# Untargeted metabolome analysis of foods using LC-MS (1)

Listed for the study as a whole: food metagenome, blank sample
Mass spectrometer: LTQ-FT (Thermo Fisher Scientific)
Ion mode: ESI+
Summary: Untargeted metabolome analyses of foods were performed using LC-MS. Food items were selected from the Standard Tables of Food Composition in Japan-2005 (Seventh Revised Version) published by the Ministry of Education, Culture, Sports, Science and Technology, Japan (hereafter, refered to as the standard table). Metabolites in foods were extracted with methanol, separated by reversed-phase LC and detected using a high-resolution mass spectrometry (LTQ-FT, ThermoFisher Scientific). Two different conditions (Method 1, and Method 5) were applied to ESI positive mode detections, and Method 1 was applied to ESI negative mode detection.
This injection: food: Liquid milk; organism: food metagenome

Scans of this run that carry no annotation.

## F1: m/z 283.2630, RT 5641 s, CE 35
**over 25%** 247.1691 265.1851
**5 to 25%** 94.9575 114.9711 120.9612 163.0685 183.1514 185.1087 223.1792 225.0379
**up to 5%** 100.9313 106.9857 111.1281 170.9853 181.0987 199.1613 215.2107 266.2034

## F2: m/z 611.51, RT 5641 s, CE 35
**over 25%** 467.5638
**5 to 25%** 356.1536 383.4426 401.0168 485.1664
**up to 5%** 221.1325 225.1031 266.9664 363.7020 373.2289 394.8571 403.3992 449.3062 489.1670 507.3900 523.3868 541.2377 577.9824

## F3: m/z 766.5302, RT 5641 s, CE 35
**over 25%** 749.4784 750.6104
**5 to 25%** 573.7504

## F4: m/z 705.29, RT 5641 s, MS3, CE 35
**over 25%** 299.1241 409.6966 577.6943 579.1282 601.9969
**5 to 25%** 255.0788

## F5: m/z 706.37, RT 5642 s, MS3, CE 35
**over 25%** 291.4268 292.3048 300.1206 308.4615 333.3201 336.3302 396.9866 424.0667 536.4094 574.5222 617.6266 688.3854
**5 to 25%** 247.4647 279.0190 299.0321 470.0385 534.8879 649.5281

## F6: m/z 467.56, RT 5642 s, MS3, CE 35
**over 25%** 155.2381 158.8316 313.1642 429.2008 451.5514
**5 to 25%** 140.9232 215.2270 233.1578 333.3660 413.5655

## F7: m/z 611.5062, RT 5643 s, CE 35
**over 25%** 467.5427 484.9170
**5 to 25%** 355.0974 356.2328 593.2626
**up to 5%** 281.2682 338.1672 400.6632 402.0978 419.3956 432.5081 438.4716 445.4162 448.9325 483.7282 523.9876 570.0728 583.4080

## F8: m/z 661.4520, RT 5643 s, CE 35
**over 25%** 191.1978 221.1001 237.0442 265.2395 291.3081 297.2682 323.0822 334.9873 396.0407 491.4734 535.2877 573.0854 573.6917 617.3024
**5 to 25%** 219.2381 280.9004 401.3388 555.3550

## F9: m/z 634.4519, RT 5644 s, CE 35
**over 25%** 291.2833 309.0083 529.2556 617.2720
**5 to 25%** 218.9520 265.0455 279.0283 316.8962 331.3068 334.9066 367.3967 378.2355 379.3554 397.0212 491.2353 510.9357 534.6141
**up to 5%** 310.1146

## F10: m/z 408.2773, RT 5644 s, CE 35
**over 25%** 155.1143 265.1419 269.1972 323.2780 324.9753 337.0628 340.9979 343.0322 355.2874 357.2365 373.0743 390.3598
**5 to 25%** 124.9268 175.1596 286.8308 336.1032 353.2106 359.1729

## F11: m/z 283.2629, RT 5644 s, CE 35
**over 25%** 247.2467 265.1749
**5 to 25%** 91.1284 95.0864 96.9411 120.9019 123.1392 124.9615 135.0974 154.9935 168.9030 195.2433 206.8674 224.9807 239.0707
**up to 5%** 131.0168 160.9358 211.1000

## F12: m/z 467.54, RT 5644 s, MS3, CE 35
**over 25%** 130.7721 154.8775 215.2654 294.8337 384.0393 451.4665
**5 to 25%** 172.7574 211.1020

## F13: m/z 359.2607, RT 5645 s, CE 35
**over 25%** 341.3398
**5 to 25%** 251.2760
**up to 5%** 121.1429 149.1172 155.0493 173.1960 199.2427 233.1234 247.2065 297.3427 315.3939 323.2834

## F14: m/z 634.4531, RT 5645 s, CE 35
**over 25%** 617.3884
**5 to 25%** 288.3357 291.1235 561.3339
**up to 5%** 265.2542 317.1786 323.3454 333.3387 334.9216 359.2988 367.2225 405.1086 473.2483 475.9323 529.5254 574.6060

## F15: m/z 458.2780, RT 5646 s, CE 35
**over 25%** 135.0272 189.0199 207.1259 247.0266 368.9401 371.8191 408.0630 426.3003 439.8601 441.1613
**5 to 25%** 176.9529 381.2863 413.2470

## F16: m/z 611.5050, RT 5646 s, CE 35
**over 25%** 467.4795
**5 to 25%** 369.3422 457.2431 485.3350 530.3405 539.4051 572.8133 594.5789
**up to 5%** 355.2551 365.8788 401.1470 425.0931 507.4626

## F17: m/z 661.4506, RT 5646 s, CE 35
**over 25%** 291.3117 328.8926 481.2811 529.1045 535.1943 565.5914 573.6540 594.3774 643.4533
**5 to 25%** 225.2095 278.7561 335.3635 359.0172 367.0450 403.1506 443.3721 485.4003 513.3438

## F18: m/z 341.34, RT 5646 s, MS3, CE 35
**over 25%** 159.1203 233.0453 247.3273 251.3726 255.2511 304.9818
**5 to 25%** 120.8737 137.1219 191.0886 230.5551 233.6870 243.2856 323.5012

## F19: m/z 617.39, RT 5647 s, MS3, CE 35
**over 25%** 176.6426 220.8240 247.1985 315.0679 403.3963 571.2761
**5 to 25%** 279.0081 291.2059

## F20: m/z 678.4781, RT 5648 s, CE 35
**over 25%** 661.3403
**5 to 25%** 291.2786 617.4105
**up to 5%** 220.8569 247.3035 265.0344 309.1200 322.8618 334.8663 353.0699 397.2928 424.9465 467.7331 469.3085 529.2328 535.2351 573.2827 642.9436

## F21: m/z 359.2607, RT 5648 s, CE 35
**over 25%** 341.3074
**5 to 25%** 247.3106 251.2409 265.1326
**up to 5%** 123.0554 132.9986 233.0471 278.0649 287.0840 297.2910 311.3476

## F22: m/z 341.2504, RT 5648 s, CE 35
**over 25%** 323.2341
**5 to 25%** 106.9099 169.0494 173.0055 187.0149 211.0304 247.0586 305.3278
**up to 5%** 96.9467 108.9498 121.0129 135.0303 142.8193 158.8294 185.1153 273.1768 276.9568 295.2732

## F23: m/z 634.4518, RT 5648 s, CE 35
**over 25%** 291.3613 616.8398 617.5349
**5 to 25%** 403.2845 573.8459 603.7225
**up to 5%** 247.2642 561.1210

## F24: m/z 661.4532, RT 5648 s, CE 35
**over 25%** 188.7804 291.2541 299.2120 335.1060 359.1313 441.3718 535.4208 615.7980 617.4315 643.2364
**5 to 25%** 219.2620 316.9174 326.9872 397.0815 449.4012 481.2114 521.9548 578.9904

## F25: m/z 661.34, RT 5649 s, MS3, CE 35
**over 25%** 235.2869 265.1700 289.3799 291.3513 335.1508 535.4795 573.4505 617.5743 643.4211
**5 to 25%** 193.2252 234.5238 247.1687 319.2537 353.2292 387.5846 403.2496 469.7139 616.9565

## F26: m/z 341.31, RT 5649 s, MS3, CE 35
**over 25%** 137.2950 213.3267 227.3810 233.2918 251.1414 323.3688
**5 to 25%** 135.2265 149.1053 159.2100 161.1446 163.2169 172.8050 175.3863 176.8250 200.8687 217.1634 247.3574 281.1964

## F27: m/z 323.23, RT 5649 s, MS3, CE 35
**over 25%** 168.9097 305.3227
**5 to 25%** 120.7773 123.0326 155.1044 163.0261 165.0958 176.9655 211.1324 233.1860 245.2394 247.0896 277.0228 295.5140
**up to 5%** 137.1906 147.1270 189.1225 279.6528

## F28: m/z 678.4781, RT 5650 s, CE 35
**over 25%** 661.3953
**5 to 25%** 291.3017 573.0748
**up to 5%** 235.0486 265.1229 308.7084 334.8713 424.9395 469.3160 535.2828 555.1580 617.3559

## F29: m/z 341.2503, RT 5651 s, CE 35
**over 25%** 323.3209
**5 to 25%** 135.1396 142.9395 172.9807 208.9080 305.2912
**up to 5%** 108.9894 149.1725 197.0640 200.9305 241.0882 247.1559 255.2185 257.0135 295.3069 297.3555 299.9455

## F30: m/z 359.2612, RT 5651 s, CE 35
**over 25%** 251.2908 341.3456
**5 to 25%** 265.2101
**up to 5%** 133.0901 155.1340 200.9001 232.9392 247.2919 277.9691 283.1327 313.2803
